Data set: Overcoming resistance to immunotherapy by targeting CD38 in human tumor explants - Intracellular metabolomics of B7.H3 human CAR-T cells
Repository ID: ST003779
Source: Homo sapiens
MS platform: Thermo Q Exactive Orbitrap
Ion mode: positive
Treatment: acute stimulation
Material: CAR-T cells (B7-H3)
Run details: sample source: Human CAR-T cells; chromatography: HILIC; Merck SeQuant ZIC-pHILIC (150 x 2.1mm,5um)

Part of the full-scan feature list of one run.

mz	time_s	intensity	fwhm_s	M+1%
145.097	227	7.8e5	5	-
141.077	227	7.5e5	5	-
209.103	227	6.7e5	6	-
131.082	227	6.7e5	6	-
142.098	227	6.1e5	6	-
127.083	227	5.7e5	22	-
130.098	227	4.8e5	3	-
269.047	227	4.0e5	7	-
235.008	227	4.0e5	10	-
115.039	227	3.0e5	22	-
154.098	228	2.0e6	5	-
193.109	228	1.7e6	6	-
179.093	228	1.6e6	6	-
168.113	228	1.4e6	6	-
156.077	228	1.3e6	14	-
181.109	228	1.2e6	5	-
220.119	228	1.2e6	5	-
139.098	228	1.1e6	5	-
167.093	228	1.0e6	6	-
126.103	228	1.0e6	6	-
194.104	228	9.9e5	5	-
123.067	228	9.8e5	5	-
165.077	228	9.1e5	6	-
208.120	228	8.6e5	5	-
232.120	228	8.5e5	5	-
197.104	228	8.4e5	6	-
150.055	228	8.1e5	14	-
210.088	228	7.8e5	74	-
177.114	228	7.8e5	6	-
206.104	228	7.8e5	5	-
169.109	228	7.7e5	6	-
271.075	228	7.3e5	20	-
115.087	228	7.0e5	6	-
178.109	228	6.9e5	5	-
216.125	228	6.6e5	5	-
176.093	228	6.4e5	6	-
204.125	228	6.4e5	5	-
217.120	228	6.4e5	7	-
189.114	228	6.2e5	5	-
195.088	228	5.9e5	7	-
129.066	228	5.8e5	5	-
153.077	228	5.7e5	6	-
180.113	228	5.4e5	8	-
183.088	228	5.3e5	10	-
142.061	228	4.8e5	5	-
217.109	228	4.4e5	7	-
209.140	228	4.1e5	21	-
129.102	228	4.0e5	5	-
203.093	228	3.5e5	5	-
113.023	228	3.2e5	13	-
123.092	228	2.6e5	9	-
192.113	228	2.5e5	7	-
281.125	228	2.4e5	22	-
168.066	230	1.5e6	17	-
116.071	231	2.7e5	35	-
269.077	231	2.4e5	9	-
237.048	233	2.0e6	16	-
103.087	233	1.9e6	7	-
87.092	233	8.1e5	7	-
75.055	233	7.4e5	13	-
318.130	233	3.2e5	17	-
318.099	233	3.1e5	8	-
171.096	233	2.9e5	16	-
258.097	233	2.7e5	33	-
196.064	234	1.3e6	23	-
343.064	234	1.1e6	24	-
297.054	234	2.6e5	25	-
187.080	234	2.5e5	19	-
324.119	234	2.5e5	78	-
310.113	235	1.6e6	16	-
216.070	235	3.6e5	21	-
150.113	236	2.2e6	10	8
375.143	236	4.2e5	17	-
127.050	237	1.7e6	14	-
272.124	237	1.1e6	23	-
272.077	237	8.4e5	16	-
394.146	237	6.6e5	16	-
171.040	237	2.5e5	25	-
174.076	238	1.7e6	19	-
200.092	238	7.1e5	19	-
151.080	238	5.6e5	26	-
271.093	238	5.6e5	19	-
166.050	238	5.4e5	41	-
262.092	238	5.3e5	15	-
260.077	238	3.6e5	35	-
343.114	240	1.3e6	37	-
175.083	240	1.1e6	14	-
72.044	240	4.5e5	12	-
391.175	240	4.0e5	35	-
311.117	240	2.5e5	12	-
295.033	241	6.7e5	23	-
312.119	241	5.3e5	23	-
228.098	241	4.2e5	24	-
338.108	241	2.5e5	25	-
217.120	242	2.4e6	5	-
150.103	242	2.4e6	5	-
138.066	242	2.4e6	5	-
144.113	242	2.3e6	5	-
115.087	242	2.3e6	6	-
209.103	242	2.2e6	5	-
165.077	242	2.2e6	5	-
177.114	242	2.2e6	5	-
202.109	242	2.2e6	5	-
197.104	242	2.2e6	7	-
128.082	242	2.1e6	5	-
232.119	242	2.1e6	5	-
145.097	242	2.1e6	5	-
191.093	242	2.1e6	5	-
178.109	242	2.0e6	5	-
205.109	242	2.0e6	5	-
176.093	242	2.0e6	6	-
164.093	242	2.0e6	5	-
111.092	242	2.0e6	5	-
117.066	242	1.9e6	5	-
223.119	242	1.9e6	5	-
153.077	242	1.8e6	5	-
139.087	242	1.8e6	25	-
141.077	242	1.8e6	6	-
195.088	242	1.8e6	5	-
195.124	242	1.8e6	5	-
125.082	242	1.8e6	9	-
218.104	242	1.7e6	5	-
211.119	242	1.7e6	5	-
168.077	242	1.7e6	5	-
216.124	242	1.7e6	5	-
259.130	242	1.7e6	5	-
114.066	242	1.6e6	5	-
188.092	242	1.6e6	52	-
234.135	242	1.6e6	5	-
189.114	242	1.5e6	5	-
142.098	242	1.5e6	6	-
236.114	242	1.5e6	9	-
183.088	242	1.5e6	6	-
192.125	242	1.5e6	3	-
250.130	242	1.5e6	3	-
153.114	242	1.5e6	7	-
246.135	242	1.5e6	5	-
196.108	242	1.4e6	5	-
178.098	242	1.4e6	5	-
221.103	242	1.4e6	6	-
233.114	242	1.4e6	5	-
204.125	242	1.4e6	6	-
130.098	242	1.3e6	6	-
247.130	242	1.3e6	3	-
161.082	242	1.3e6	5	-
131.082	242	1.3e6	6	-
245.114	242	1.3e6	5	-
192.088	242	1.2e6	5	-
180.113	242	1.2e6	6	-
142.061	242	1.2e6	5	-
158.093	242	1.2e6	3	-
134.071	242	1.2e6	5	-
124.051	242	1.2e6	5	-
172.108	242	1.2e6	3	-
244.119	242	1.1e6	6	-
177.077	242	1.1e6	5	-
219.124	242	1.1e6	5	-
263.125	242	1.1e6	5	-
150.066	242	1.1e6	5	-
203.104	242	1.0e6	5	-
102.066	242	9.6e5	7	-
286.140	242	9.3e5	6	-
235.119	242	9.2e5	5	-
152.118	242	9.0e5	7	-
114.055	242	8.8e5	15	-
129.066	242	8.8e5	5	-
207.088	242	8.7e5	5	-
243.135	242	8.7e5	5	-
156.113	242	8.6e5	5	-
87.092	242	8.4e5	5	-
237.135	242	8.3e5	6	-
209.140	242	8.3e5	5	-
214.109	242	7.9e5	7	-
230.104	242	7.8e5	5	-
313.151	242	7.8e5	22	-
187.098	242	7.7e5	9	-
181.072	242	7.3e5	7	-
214.119	242	7.3e5	16	-
230.140	242	7.3e5	6	-
276.145	242	7.1e5	6	-
241.119	242	6.9e5	7	-
198.124	242	6.9e5	8	-
173.083	242	6.8e5	3	-
231.124	242	6.8e5	6	-
287.124	242	6.7e5	30	-
284.125	242	6.6e5	19	-
199.119	242	6.6e5	6	-
298.141	242	6.6e5	7	-
198.088	242	6.6e5	6	-
162.103	242	6.4e5	5	-
135.067	242	6.2e5	6	-
176.082	242	6.1e5	7	-
255.135	242	6.0e5	6	-
141.102	242	5.9e5	9	-
120.056	242	5.7e5	6	-
210.124	242	5.7e5	5	-
213.135	242	5.6e5	8	-
87.055	242	5.5e5	15	-
316.151	242	5.4e5	14	-
103.050	242	5.4e5	12	-
123.092	242	5.3e5	3	-
253.130	242	5.3e5	6	-
257.151	242	5.1e5	8	-
108.056	242	4.9e5	5	-
115.050	242	4.9e5	7	-
139.062	242	4.8e5	10	-
251.114	242	4.7e5	8	-
228.124	242	4.7e5	16	-
117.102	242	4.6e5	14	-
219.088	242	4.4e5	5	-
85.040	242	3.9e5	22	-
180.059	242	3.9e5	7	-
84.056	242	3.6e5	13	-
262.142	242	3.2e5	12	-
243.061	243	7.0e5	25	-
132.066	243	5.0e5	31	-
212.056	243	4.4e5	23	-
154.050	244	6.8e5	20	-
479.021	244	2.7e5	32	-
180.102	245	5.3e5	29	-
180.069	245	3.4e5	31	-
257.095	245	3.4e5	28	-
351.130	245	2.4e5	37	-
181.084	247	1.8e6	34	-
227.122	247	3.0e5	31	-
178.050	247	2.8e5	25	-
230.066	248	2.2e6	16	15
205.087	248	5.8e5	29	-
88.039	248	4.3e5	32	-
445.145	248	4.3e5	25	-
251.064	248	3.0e5	35	-
193.109	249	1.9e6	5	-
192.087	249	1.7e6	5	-
123.067	249	1.5e6	6	-
206.103	249	1.5e6	5	-
155.093	249	1.3e6	10	-
169.109	249	1.3e6	6	-
301.041	249	1.2e6	37	-
167.093	249	1.2e6	5	-
202.109	249	1.1e6	5	-
194.104	249	1.0e6	8	-
208.119	249	1.0e6	5	-
216.106	249	1.0e6	20	-
177.114	249	1.0e6	5	-
151.087	249	1.0e6	45	-
178.109	249	8.7e5	5	-
327.119	249	5.7e5	29	-
190.071	249	4.8e5	20	-
362.038	249	4.1e5	27	-
317.015	249	2.9e5	24	-
145.072	249	2.8e5	16	-
182.129	249	2.7e5	7	-
302.135	249	2.5e5	13	-
276.196	249	2.4e5	53	-
206.083	250	1.8e6	35	-
72.044	250	7.7e5	12	-
254.064	250	6.6e5	13	-
241.082	250	5.9e5	40	-
180.094	251	2.3e6	29	-
444.143	251	2.1e6	20	-
103.087	251	1.9e6	5	-
283.064	251	1.3e6	27	-
367.152	251	1.2e6	21	-
180.024	251	7.3e5	7	-
443.146	251	5.5e5	23	-
366.156	251	4.2e5	18	-
84.044	251	3.9e5	27	-
285.060	251	2.8e5	12	-
471.127	251	2.6e5	14	-
319.114	252	1.2e6	18	-
140.107	252	9.6e5	16	-
180.150	252	8.7e5	23	-
147.088	252	5.7e5	15	-
275.087	252	4.9e5	18	-
161.056	252	3.6e5	22	-
128.144	252	3.0e5	134	-
258.074	253	6.4e5	29	-
467.108	253	4.9e5	9	-
548.201	253	4.7e5	10	-
444.129	253	2.6e5	10	-
445.126	255	1.5e6	14	23
471.113	255	7.8e5	12	-
303.072	255	2.8e5	21	-
386.146	256	2.0e6	12	14
556.185	256	3.4e5	8	-
495.076	256	3.4e5	9	-
660.159	256	3.0e5	9	-
255.145	257	1.6e6	29	19
472.110	257	1.6e6	14	22
367.140	257	1.5e6	14	-
490.121	257	9.5e5	12	-
217.105	257	5.9e5	17	-
385.150	257	5.7e5	9	-
163.080	257	5.3e5	31	-
301.075	257	5.0e5	13	-
489.124	257	4.7e5	10	-
180.067	257	4.6e5	28	-
391.102	257	4.3e5	10	-
143.075	257	4.3e5	5	-
224.094	257	4.1e5	13	-
380.048	257	3.0e5	14	-
285.045	257	2.5e5	12	-
302.071	258	2.2e6	15	-
180.100	258	8.5e5	30	-
202.069	258	7.8e5	25	-
307.026	258	7.3e5	17	-
271.113	258	5.3e5	17	-
164.056	258	4.3e5	15	-
75.055	258	3.9e5	14	-
351.109	258	3.6e5	8	-
286.057	258	2.6e5	10	-
249.023	258	2.4e5	13	-
203.053	259	1.1e6	14	-
180.022	259	8.9e5	15	-
180.059	259	5.4e5	5	-
341.097	259	4.5e5	36	-
267.034	259	4.1e5	10	-
149.064	259	2.8e5	12	-
331.131	260	8.4e5	12	-
180.074	260	6.2e5	21	-
146.045	260	4.3e5	12	-
183.095	260	4.0e5	42	-
257.091	260	3.9e5	7	-
187.089	260	3.2e5	17	-
154.044	260	2.7e5	25	-
532.196	260	2.6e5	14	-
550.087	260	2.4e5	10	-
143.076	262	7.8e5	14	-
143.076	262	7.1e5	14	-
237.087	262	3.3e5	31	-
143.087	263	8.6e5	8	-
145.086	263	5.6e5	16	-
131.053	263	5.0e5	13	-
137.059	263	3.5e5	14	-
143.036	263	3.1e5	13	-
221.059	263	2.9e5	14	-
168.066	264	1.9e6	13	22
327.130	264	1.8e6	40	-
313.103	264	3.3e5	38	-
124.063	265	8.0e5	20	-
290.124	265	7.2e5	22	-
127.039	265	6.3e5	23	-
410.120	265	2.4e5	13	-
193.109	266	2.1e6	5	-
179.093	266	1.9e6	5	-
206.104	266	1.7e6	5	-
155.093	266	1.6e6	7	-
149.082	266	1.6e6	5	-
123.067	266	1.6e6	5	-
175.098	266	1.6e6	5	-
170.093	266	1.5e6	5	-
181.109	266	1.4e6	5	-
169.109	266	1.4e6	6	-
194.104	266	1.3e6	5	-
150.103	266	1.2e6	5	-
208.120	266	1.2e6	6	-
126.103	266	1.2e6	5	-
156.077	266	1.2e6	5	-
192.087	266	1.1e6	5	-
205.109	266	1.1e6	5	-
139.098	266	1.1e6	5	-
164.093	266	1.1e6	5	-
259.130	266	1.0e6	6	-
165.077	266	1.0e6	5	-
180.113	266	1.0e6	13	-
139.087	266	9.8e5	17	-
209.103	266	9.7e5	6	-
191.093	266	9.6e5	5	-
111.092	266	9.4e5	5	-
232.119	266	9.3e5	5	-
137.065	266	9.0e5	15	-
128.082	266	8.7e5	6	-
176.093	266	8.7e5	5	-
217.120	266	8.6e5	6	-
153.077	266	8.3e5	6	-
161.082	266	8.2e5	6	-
178.098	266	8.2e5	5	-
195.088	266	6.9e5	3	-
219.124	266	6.5e5	7	-
247.130	266	6.4e5	7	-
134.071	266	6.3e5	22	-
142.061	266	6.0e5	7	-
204.124	266	5.9e5	20	-
211.119	266	5.9e5	7	-
192.125	266	5.5e5	8	-
298.140	266	3.7e5	14	-
108.056	266	3.2e5	8	-
225.098	266	3.1e5	9	-
123.092	266	3.1e5	15	-
153.102	266	2.6e5	8	-
176.082	266	2.5e5	29	-
187.072	267	2.1e6	16	-
126.075	267	8.1e5	20	-
214.180	267	3.2e5	27	-
236.103	267	2.8e5	60	-
391.073	267	2.7e5	54	-
375.099	268	9.5e5	51	23
210.043	268	7.5e5	20	-
227.066	268	3.3e5	51	-
160.043	268	3.2e5	46	-
